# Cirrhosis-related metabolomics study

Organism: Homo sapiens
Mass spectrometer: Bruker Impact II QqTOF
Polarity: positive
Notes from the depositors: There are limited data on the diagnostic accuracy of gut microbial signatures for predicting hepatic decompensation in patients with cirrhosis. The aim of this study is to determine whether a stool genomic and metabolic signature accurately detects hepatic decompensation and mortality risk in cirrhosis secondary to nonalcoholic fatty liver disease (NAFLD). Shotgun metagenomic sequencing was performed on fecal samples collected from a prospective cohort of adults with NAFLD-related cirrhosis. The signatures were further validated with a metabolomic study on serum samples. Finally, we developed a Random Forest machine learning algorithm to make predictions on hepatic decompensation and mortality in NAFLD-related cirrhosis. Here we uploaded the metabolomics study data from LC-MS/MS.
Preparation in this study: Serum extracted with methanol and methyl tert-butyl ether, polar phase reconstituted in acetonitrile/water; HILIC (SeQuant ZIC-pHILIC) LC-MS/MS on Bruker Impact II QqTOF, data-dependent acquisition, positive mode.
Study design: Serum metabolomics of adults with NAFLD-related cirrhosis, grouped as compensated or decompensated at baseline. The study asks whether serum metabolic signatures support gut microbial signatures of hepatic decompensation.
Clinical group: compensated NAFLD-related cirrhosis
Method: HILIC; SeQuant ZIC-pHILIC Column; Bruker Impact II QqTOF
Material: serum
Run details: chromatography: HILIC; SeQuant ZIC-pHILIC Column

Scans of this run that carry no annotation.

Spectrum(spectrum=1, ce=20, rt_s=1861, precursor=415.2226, data=[(119.086, 100)])

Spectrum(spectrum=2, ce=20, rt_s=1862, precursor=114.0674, data=[(70.065, 100), (114.067, 64)])

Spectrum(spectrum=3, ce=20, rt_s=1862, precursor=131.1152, data=[(69.069, 21), (86.096, 100)])

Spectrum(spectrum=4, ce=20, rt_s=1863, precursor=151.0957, data=[(150.092, 100)])

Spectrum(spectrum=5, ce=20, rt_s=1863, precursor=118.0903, data=[(72.081, 100)])

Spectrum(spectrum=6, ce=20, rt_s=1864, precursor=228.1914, data=[(81.070, 59), (95.085, 100), (109.102, 59)])

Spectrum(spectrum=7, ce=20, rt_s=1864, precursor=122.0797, data=[(122.096, 100)])

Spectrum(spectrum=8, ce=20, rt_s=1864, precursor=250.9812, data=[(196.965, 51), (223.975, 100), (241.986, 77)])

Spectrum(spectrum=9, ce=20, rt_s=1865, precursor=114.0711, data=[(70.066, 100)])

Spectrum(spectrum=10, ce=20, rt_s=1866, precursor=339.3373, data=[(90.054, 100)])

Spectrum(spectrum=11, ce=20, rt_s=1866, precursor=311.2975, data=[(91.054, 100)])

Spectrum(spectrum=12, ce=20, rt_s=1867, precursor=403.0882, data=[(385.081, 49), (403.093, 100)])

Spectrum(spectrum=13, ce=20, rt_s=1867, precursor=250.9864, data=[(196.966, 65), (223.976, 100), (241.988, 70), (250.986, 67)])

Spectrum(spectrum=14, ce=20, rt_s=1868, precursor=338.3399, data=[(90.055, 100)])

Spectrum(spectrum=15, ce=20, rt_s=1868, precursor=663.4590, data=[(663.461, 100)])

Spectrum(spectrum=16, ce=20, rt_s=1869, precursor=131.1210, data=[(86.097, 100)])

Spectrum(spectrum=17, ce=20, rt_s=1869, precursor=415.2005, data=[(119.086, 100)])

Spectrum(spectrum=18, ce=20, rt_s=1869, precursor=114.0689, data=[(70.065, 100), (114.066, 68)])

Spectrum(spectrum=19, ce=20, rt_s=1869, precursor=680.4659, data=[(607.394, 23), (663.453, 100), (664.457, 57), (665.465, 12)])

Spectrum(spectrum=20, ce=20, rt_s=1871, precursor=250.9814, data=[(196.964, 56), (223.975, 100), (241.987, 95)])

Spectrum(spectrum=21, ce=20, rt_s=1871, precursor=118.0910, data=[(72.081, 100)])

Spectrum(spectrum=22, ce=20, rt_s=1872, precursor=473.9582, data=[(464.953, 100), (473.956, 95)])

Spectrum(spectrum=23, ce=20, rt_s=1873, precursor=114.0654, data=[(70.065, 86), (114.066, 100)])

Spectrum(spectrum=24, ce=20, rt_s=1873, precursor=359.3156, data=[(163.075, 100)])

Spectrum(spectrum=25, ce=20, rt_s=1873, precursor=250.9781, data=[(196.966, 81), (223.976, 100), (241.986, 93)])

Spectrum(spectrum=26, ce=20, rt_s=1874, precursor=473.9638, data=[(464.958, 100)])

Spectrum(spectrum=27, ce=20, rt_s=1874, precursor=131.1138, data=[(86.097, 100)])

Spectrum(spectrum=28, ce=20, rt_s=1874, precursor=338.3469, data=[(90.055, 100), (338.345, 69)])

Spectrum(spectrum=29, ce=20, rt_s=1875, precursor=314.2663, data=[(91.054, 100), (149.022, 42), (297.280, 43)])

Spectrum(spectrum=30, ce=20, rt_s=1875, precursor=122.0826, data=[(122.096, 100)])

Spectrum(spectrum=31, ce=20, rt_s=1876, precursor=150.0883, data=[(150.091, 100)])

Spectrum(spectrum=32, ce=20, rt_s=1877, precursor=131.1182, data=[(86.097, 100)])

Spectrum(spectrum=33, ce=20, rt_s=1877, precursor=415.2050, data=[(119.085, 100)])

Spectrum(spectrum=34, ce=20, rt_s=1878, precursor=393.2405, data=[(149.023, 100)])

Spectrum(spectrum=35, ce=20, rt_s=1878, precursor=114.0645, data=[(70.065, 78), (114.066, 100)])

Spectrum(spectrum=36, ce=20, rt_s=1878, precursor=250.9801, data=[(196.966, 49), (223.976, 89), (241.988, 100)])

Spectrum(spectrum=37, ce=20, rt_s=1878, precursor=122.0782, data=[(122.096, 100)])

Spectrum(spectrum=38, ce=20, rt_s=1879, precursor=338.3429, data=[(90.055, 64), (338.341, 100)])

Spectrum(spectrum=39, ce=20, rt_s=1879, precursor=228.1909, data=[(67.054, 54), (81.070, 29), (83.086, 33), (95.085, 100), (109.101, 33)])

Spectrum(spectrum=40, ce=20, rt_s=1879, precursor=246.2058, data=[(246.207, 100)])

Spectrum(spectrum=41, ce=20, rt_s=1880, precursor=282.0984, data=[(73.028, 100), (282.098, 88)])

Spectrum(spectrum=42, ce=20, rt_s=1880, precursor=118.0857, data=[(72.080, 100)])

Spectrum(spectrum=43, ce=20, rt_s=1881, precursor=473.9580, data=[(464.957, 69), (473.954, 100)])

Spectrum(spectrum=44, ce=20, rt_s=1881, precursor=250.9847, data=[(196.965, 71), (223.976, 91), (241.987, 100)])

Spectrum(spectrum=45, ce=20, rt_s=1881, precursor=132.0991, data=[(86.096, 100)])

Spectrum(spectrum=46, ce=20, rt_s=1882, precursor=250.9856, data=[(196.964, 49), (223.976, 85), (241.987, 100), (250.986, 36)])

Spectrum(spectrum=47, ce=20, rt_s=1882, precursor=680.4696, data=[(607.390, 24), (663.453, 100), (664.453, 55), (665.456, 19)])

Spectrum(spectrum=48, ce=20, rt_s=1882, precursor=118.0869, data=[(70.065, 23), (72.080, 100)])

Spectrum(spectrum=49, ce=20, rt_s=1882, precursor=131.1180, data=[(86.097, 100)])

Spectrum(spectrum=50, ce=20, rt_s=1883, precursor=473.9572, data=[(473.960, 100)])

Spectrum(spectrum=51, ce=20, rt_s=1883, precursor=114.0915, data=[(70.065, 100)])

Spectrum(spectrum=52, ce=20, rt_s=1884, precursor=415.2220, data=[(119.085, 100)])

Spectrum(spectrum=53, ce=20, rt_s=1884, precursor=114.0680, data=[(70.065, 94), (114.066, 100)])

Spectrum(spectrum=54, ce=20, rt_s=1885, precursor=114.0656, data=[(70.065, 100), (114.066, 63)])

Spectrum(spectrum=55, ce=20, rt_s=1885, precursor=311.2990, data=[(91.054, 100), (149.022, 29)])

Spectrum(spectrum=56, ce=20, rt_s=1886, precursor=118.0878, data=[(72.081, 100)])

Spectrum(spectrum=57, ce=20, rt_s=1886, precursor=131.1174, data=[(86.096, 100)])

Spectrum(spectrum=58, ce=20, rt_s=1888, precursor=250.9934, data=[(196.964, 61), (223.976, 92), (241.986, 100)])

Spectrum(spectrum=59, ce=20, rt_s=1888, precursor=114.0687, data=[(70.065, 100), (114.066, 100)])

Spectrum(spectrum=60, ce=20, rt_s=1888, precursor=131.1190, data=[(86.096, 100)])
